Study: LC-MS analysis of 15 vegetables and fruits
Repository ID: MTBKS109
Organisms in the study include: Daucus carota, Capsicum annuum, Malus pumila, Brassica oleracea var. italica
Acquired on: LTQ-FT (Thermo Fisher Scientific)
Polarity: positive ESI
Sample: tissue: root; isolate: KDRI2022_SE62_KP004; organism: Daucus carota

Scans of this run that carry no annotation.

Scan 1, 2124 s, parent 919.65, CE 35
x:287.02, I:1.00

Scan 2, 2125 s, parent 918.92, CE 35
x:287.01, I:1.00

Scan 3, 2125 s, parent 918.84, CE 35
x:287.09, I:1.00

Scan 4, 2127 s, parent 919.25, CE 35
x:287.03, I:1.00

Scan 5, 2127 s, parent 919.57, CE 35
x:287.08, I:1.00

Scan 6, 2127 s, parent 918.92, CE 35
x:287.01, I:1.00

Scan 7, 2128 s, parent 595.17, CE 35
x:301.03, I:1.00

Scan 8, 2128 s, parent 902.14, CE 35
x:709.78, I:0.58
x:638.25, I:0.45
x:299.01, I:0.35
x:285.83, I:1.00

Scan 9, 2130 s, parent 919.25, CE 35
x:287.11, I:1.00

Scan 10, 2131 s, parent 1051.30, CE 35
x:1032.78, I:0.13
x:1029.93, I:0.14
x:1026.84, I:0.19
x:985.03, I:0.11
x:905.42, I:0.09
x:889.21, I:1.00
x:787.09, I:0.10
x:757.32, I:0.21
x:743.31, I:0.41
x:595.12, I:0.54
x:593.95, I:0.07
x:449.05, I:0.15
x:416.17, I:0.07
x:415.19, I:0.07

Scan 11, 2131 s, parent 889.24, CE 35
x:287.10, I:1.00

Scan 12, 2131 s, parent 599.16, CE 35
x:585.09, I:0.29
x:581.23, I:1.00
x:501.00, I:0.12
x:467.14, I:0.51
x:452.07, I:0.31
x:449.17, I:0.37
x:304.12, I:0.22
